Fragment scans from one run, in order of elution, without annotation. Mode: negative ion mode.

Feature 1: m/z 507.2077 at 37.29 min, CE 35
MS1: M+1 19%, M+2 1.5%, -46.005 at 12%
461.264   100

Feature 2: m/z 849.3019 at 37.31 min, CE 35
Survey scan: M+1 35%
829.311   100 | 828.413   50 | 831.215   40 | 325.223   16 | 446.297   14 | 717.110   12 | 768.236   11 | 485.001   10 | 761.623   10 | 402.929   10 | 525.411   10 | 447.402   9 | 401.401   9 | 758.504   7

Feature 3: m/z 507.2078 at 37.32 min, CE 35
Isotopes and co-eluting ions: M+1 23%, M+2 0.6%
461.273   100

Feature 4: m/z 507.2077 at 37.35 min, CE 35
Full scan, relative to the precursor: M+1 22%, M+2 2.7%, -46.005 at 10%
461.244   100

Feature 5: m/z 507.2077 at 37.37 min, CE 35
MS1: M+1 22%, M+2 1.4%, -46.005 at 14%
461.231   100

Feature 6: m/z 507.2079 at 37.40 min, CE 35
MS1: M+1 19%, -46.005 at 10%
461.275   100

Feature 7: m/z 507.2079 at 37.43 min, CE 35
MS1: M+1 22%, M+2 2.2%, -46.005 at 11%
461.283   100 | 489.259   2

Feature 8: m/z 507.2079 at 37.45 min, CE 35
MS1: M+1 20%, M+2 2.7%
461.360   100

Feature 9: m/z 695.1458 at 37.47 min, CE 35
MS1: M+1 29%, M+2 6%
651.223   100 | 489.314   24 | 531.328   4 | 572.993   1

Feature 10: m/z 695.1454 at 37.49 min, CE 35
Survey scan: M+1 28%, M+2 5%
651.257   100 | 489.229   25 | 531.261   4 | 555.412   1

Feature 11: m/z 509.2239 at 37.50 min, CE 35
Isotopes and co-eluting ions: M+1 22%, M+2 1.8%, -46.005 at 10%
463.251   100 | 465.250   9 | 462.419   8

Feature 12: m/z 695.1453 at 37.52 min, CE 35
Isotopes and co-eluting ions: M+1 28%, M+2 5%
651.220   100 | 489.196   26 | 531.285   4 | 573.036   1

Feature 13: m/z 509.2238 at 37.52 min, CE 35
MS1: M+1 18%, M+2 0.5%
463.226   100 | 465.241   7

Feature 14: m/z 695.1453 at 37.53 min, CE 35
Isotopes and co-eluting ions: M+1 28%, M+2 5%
652.294   100 | 651.252   87 | 489.213   37 | 490.199   16 | 531.313   5 | 532.372   3 | 634.204   2 | 556.254   1 | 574.255   1 | 561.262   1 | 632.850   1

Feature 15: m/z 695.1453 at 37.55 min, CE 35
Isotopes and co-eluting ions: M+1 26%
651.205   100 | 489.251   26 | 531.210   4 | 555.196   1

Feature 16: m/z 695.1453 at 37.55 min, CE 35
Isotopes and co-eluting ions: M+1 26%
652.200   100 | 651.261   55 | 489.192   22 | 490.175   21 | 532.228   4 | 573.076   2 | 531.422   2 | 555.600   2 | 634.496   2 | 574.060   2 | 610.187   1

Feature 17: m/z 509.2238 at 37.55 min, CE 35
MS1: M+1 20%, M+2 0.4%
463.298   100 | 462.630   8 | 465.354   5

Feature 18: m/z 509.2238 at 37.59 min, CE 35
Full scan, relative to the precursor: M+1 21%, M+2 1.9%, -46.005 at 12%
463.271   100 | 465.296   5

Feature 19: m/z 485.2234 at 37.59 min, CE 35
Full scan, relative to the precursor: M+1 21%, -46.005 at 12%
439.282   100

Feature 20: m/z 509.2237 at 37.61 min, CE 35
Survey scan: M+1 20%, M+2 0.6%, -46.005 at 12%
463.255   100 | 465.276   4

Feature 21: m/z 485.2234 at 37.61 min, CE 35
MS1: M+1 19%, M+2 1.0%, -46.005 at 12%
439.289   100

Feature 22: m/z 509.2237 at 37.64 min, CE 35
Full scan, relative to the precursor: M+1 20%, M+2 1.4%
463.257   100 | 465.227   4

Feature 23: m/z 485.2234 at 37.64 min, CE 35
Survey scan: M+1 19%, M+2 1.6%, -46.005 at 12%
439.310   100

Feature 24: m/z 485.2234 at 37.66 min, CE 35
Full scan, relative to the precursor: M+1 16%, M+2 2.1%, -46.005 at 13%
439.316   100

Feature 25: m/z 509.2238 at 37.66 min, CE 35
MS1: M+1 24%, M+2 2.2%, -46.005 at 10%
463.247   100 | 465.266   3

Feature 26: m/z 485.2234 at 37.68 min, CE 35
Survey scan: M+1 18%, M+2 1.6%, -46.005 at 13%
439.283   100

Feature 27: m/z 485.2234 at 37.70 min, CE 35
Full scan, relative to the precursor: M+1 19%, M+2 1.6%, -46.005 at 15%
439.263   100

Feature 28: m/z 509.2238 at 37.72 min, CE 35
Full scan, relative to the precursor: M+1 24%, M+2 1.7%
463.269   100 | 465.235   4 | 462.138   3

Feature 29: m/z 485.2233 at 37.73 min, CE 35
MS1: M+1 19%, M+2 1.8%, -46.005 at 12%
439.376   100

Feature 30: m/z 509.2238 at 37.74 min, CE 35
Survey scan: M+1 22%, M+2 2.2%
463.245   100 | 465.218   5

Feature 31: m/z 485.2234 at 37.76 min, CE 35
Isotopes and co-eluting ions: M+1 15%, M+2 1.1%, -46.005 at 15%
439.322   100

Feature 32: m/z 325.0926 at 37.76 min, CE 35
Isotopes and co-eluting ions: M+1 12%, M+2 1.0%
161.048   100 | 118.966   45 | 100.982   18 | 112.964   18 | 162.952   14 | 158.885   8 | 142.840   6 | 97.059   3 | 128.877   2 | 124.988   2 | 279.113   1 | 99.034   1

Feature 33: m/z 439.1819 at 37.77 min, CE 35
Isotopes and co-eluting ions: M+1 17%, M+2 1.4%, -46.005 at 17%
393.206   100 | 307.330   16

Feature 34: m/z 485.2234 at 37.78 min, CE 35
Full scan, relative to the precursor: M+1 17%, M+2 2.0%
439.309   100

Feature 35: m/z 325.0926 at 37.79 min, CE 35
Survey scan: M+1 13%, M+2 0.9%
161.010   100 | 118.965   39 | 101.011   21 | 112.920   16 | 162.956   13 | 158.927   12 | 142.942   3 | 98.956   3 | 96.926   2 | 279.213   2 | 125.048   2 | 128.976   2

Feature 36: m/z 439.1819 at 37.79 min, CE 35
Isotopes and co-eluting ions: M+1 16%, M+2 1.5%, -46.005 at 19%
393.219   100 | 307.199   12 | 161.031   1

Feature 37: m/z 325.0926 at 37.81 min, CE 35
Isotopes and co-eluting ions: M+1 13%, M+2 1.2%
161.033   100 | 119.013   48 | 100.948   20 | 162.992   17 | 113.004   15 | 158.853   7 | 143.010   4 | 96.887   3 | 99.001   2 | 128.951   2 | 124.998   2

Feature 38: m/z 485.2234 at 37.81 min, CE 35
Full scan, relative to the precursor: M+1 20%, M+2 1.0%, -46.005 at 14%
439.299   100

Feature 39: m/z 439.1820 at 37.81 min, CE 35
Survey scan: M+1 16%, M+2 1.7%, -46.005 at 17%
393.204   100 | 307.234   11

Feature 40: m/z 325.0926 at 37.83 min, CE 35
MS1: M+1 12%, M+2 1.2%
161.012   100 | 118.995   46 | 100.870   17 | 112.966   13 | 163.012   13 | 158.978   11 | 143.059   4 | 98.887   3 | 279.169   3 | 96.890   3 | 124.968   2 | 116.933   1

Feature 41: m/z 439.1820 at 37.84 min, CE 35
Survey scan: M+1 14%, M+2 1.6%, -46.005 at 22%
393.232   100 | 307.218   9

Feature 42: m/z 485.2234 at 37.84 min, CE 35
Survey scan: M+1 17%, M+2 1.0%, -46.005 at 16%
439.271   100

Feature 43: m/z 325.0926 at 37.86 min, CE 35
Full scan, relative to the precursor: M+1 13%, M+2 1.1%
161.073   100 | 118.990   40 | 100.989   12 | 112.975   12 | 162.942   11 | 158.905   11 | 143.003   5 | 129.020   3 | 125.015   2 | 97.062   2 | 98.888   2 | 117.106   2 | 279.130   1

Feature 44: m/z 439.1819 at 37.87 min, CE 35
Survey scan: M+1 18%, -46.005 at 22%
393.327   100 | 307.201   9

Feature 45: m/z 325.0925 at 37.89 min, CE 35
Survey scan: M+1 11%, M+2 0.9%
160.927   100 | 119.017   43 | 100.954   18 | 162.948   15 | 113.003   15 | 158.912   9 | 142.902   6 | 125.049   3 | 279.179   3 | 99.057   2 | 114.989   2 | 128.982   1 | 144.908   1 | 97.035   1

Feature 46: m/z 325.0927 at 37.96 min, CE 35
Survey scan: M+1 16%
160.975   100 | 118.931   48 | 163.080   19 | 113.041   18 | 100.988   15 | 159.008   11 | 145.075   6 | 279.268   6 | 142.989   4 | 98.913   3 | 187.060   2 | 307.256   2 | 124.939   2 | 96.996   2

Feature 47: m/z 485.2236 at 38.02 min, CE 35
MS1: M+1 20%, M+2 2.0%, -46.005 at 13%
439.285   100

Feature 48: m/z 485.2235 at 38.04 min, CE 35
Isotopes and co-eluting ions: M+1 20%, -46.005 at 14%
439.281   100

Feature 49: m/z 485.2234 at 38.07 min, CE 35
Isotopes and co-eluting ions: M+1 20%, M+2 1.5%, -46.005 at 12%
439.277   100

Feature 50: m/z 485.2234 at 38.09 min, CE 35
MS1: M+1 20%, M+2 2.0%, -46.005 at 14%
439.295   100

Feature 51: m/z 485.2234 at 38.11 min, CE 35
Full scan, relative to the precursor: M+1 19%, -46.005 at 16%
439.280   100

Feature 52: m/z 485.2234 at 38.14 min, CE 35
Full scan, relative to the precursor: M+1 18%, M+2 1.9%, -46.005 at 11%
439.269   100

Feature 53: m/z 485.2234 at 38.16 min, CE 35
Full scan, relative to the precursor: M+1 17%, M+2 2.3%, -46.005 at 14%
439.279   100

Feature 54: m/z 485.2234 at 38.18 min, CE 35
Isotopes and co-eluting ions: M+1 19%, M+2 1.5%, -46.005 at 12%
439.296   100

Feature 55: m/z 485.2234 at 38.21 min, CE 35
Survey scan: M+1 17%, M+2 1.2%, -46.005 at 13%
439.283   100

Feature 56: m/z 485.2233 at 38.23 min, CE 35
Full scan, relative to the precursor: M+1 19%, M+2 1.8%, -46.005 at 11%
439.269   100

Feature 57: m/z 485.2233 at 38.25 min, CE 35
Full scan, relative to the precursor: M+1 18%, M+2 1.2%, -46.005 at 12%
439.291   100

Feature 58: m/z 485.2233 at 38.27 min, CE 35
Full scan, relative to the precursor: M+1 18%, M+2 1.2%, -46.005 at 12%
439.298   100 | 440.312   90

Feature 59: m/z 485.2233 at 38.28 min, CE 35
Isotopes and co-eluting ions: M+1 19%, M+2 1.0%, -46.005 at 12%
439.280   100

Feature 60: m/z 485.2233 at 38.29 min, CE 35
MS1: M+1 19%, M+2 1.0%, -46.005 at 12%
440.318   100 | 439.374   51 | 442.193   2 | 423.236   1

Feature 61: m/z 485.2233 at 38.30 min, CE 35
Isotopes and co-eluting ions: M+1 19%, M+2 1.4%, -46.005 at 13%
439.281   100

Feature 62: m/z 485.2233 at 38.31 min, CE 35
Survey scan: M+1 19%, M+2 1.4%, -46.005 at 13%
439.306   100 | 440.311   82

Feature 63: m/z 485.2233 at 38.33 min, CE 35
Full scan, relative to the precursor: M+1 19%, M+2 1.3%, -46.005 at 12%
439.259   100

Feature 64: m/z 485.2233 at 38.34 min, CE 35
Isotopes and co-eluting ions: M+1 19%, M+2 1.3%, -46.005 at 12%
440.252   100 | 439.309   39

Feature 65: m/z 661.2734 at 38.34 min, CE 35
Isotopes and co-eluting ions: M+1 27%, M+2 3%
497.384   100 | 565.081   91 | 573.350   86 | 541.436   63 | 574.986   61 | 331.273   54 | 345.360   47 | 643.225   46 | 241.005   43 | 569.194   36 | 485.029   35 | 499.453   35 | 599.387   28 | 454.310   27

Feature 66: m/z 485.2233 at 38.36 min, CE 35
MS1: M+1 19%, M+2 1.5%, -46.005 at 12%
439.297   100

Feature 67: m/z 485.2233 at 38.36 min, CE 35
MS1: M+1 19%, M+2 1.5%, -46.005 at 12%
440.306   100 | 439.288   58

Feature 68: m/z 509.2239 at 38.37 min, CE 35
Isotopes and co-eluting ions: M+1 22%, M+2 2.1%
463.228   100 | 465.193   2 | 491.243   1 | 347.342   1 | 449.386   1

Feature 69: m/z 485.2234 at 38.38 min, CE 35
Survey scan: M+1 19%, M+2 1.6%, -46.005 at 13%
439.268   100

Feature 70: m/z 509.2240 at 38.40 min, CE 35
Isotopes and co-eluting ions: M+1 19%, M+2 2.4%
463.255   100 | 491.314   2 | 347.305   2 | 465.312   1

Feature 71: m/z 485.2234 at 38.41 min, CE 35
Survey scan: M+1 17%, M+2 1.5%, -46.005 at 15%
439.273   100

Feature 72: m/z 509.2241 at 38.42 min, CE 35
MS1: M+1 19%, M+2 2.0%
463.238   100 | 465.266   2 | 490.576   1 | 347.116   1

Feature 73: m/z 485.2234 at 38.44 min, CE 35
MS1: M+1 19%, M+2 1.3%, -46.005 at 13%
439.279   100

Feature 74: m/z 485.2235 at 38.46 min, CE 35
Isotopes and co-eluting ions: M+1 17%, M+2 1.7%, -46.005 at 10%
439.270   100

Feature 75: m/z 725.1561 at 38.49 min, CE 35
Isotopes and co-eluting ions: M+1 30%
519.209   100 | 681.270   16 | 561.096   8 | 477.216   4 | 603.056   2 | 680.564   2 | 585.223   1 | 357.266   1

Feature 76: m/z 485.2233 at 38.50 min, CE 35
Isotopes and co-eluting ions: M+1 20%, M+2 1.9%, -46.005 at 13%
439.305   100

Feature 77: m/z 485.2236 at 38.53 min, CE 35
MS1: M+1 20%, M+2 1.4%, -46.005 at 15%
439.350   100 | 441.103   2

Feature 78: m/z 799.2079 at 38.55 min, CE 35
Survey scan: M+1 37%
299.112   100 | 623.249   74 | 313.140   14 | 298.341   13 | 283.158   10 | 255.178   9 | 284.119   9 | 341.284   9 | 605.221   7 | 240.112   6 | 239.077   5 | 731.385   3 | 673.323   3 | 256.183   3

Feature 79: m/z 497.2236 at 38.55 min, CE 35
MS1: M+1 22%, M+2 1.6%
321.312   100 | 479.290   93 | 437.105   64 | 175.086   36 | 451.243   36 | 379.303   32 | 365.412   29 | 160.974   23 | 450.326   22 | 409.289   20 | 461.141   17 | 335.349   15 | 417.166   10 | 397.229   10

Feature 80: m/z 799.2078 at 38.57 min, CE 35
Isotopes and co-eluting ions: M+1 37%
299.183   100 | 623.298   93 | 313.104   14 | 284.128   12 | 298.006   10 | 341.117   9 | 282.987   9 | 240.156   8 | 255.189   8 | 605.393   6 | 485.180   5 | 397.227   3 | 239.100   3 | 499.207   2

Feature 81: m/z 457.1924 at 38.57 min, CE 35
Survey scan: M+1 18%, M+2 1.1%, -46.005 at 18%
411.227   100

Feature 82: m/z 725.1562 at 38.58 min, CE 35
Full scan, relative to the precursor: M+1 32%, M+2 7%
519.236   100 | 681.260   27 | 561.204   8 | 477.268   4 | 602.974   2 | 706.199   1 | 591.100   1 | 707.327   1

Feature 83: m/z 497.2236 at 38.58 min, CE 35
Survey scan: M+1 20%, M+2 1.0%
479.288   100 | 437.308   90 | 321.296   70 | 175.009   36 | 451.334   30 | 461.321   26 | 436.181   21 | 157.001   19 | 160.869   15 | 379.381   14 | 417.372   14 | 335.253   12 | 304.246   11 | 435.338   11

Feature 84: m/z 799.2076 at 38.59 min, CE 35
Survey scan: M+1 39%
299.123   100 | 623.292   83 | 313.190   14 | 298.307   13 | 341.116   10 | 284.105   10 | 283.117   9 | 254.959   6 | 240.145   6 | 605.241   6 | 485.215   4 | 239.299   4 | 371.106   4 | 731.187   3

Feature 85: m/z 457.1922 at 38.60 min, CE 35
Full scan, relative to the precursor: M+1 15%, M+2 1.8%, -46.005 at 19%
411.307   100

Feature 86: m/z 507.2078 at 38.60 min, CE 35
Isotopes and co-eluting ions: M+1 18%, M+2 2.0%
461.317   100 | 335.175   11 | 489.382   6 | 174.901   5 | 447.311   4 | 445.219   2 | 156.877   1 | 427.411   1 | 471.393   1

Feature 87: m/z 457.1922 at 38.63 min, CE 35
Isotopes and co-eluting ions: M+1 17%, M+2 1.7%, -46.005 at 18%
411.225   100

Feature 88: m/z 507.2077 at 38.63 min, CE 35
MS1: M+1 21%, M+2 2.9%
461.256   100 | 335.191   10 | 489.231   9 | 175.013   3 | 157.105   2 | 447.300   2 | 417.095   1 | 471.325   1

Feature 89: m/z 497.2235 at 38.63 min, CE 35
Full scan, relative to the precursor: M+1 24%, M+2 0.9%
479.234   100 | 437.317   87 | 321.307   86 | 451.377   35 | 461.258   30 | 174.971   30 | 335.189   17 | 379.361   17 | 161.000   17 | 305.064   16 | 417.367   15 | 397.185   14 | 275.106   13 | 365.039   10

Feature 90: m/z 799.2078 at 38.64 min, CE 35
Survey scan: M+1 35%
299.153   100 | 623.279   91 | 284.100   15 | 313.234   13 | 341.153   11 | 298.255   10 | 283.121   9 | 240.084   7 | 605.267   6 | 485.234   5 | 255.155   4 | 731.293   4 | 239.098   4 | 383.269   4

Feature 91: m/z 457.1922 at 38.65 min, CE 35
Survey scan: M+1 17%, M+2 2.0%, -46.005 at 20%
411.247   100

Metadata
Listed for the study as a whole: Petroselinum crispum, blank sample
Acquired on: LTQ-FT (Thermo Fisher Scientific)
Run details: treatment: cultivation shelf grown; tissue: shoot; cultivar: Paramount
Dataset: LC-MS analysis of parsley
Accession: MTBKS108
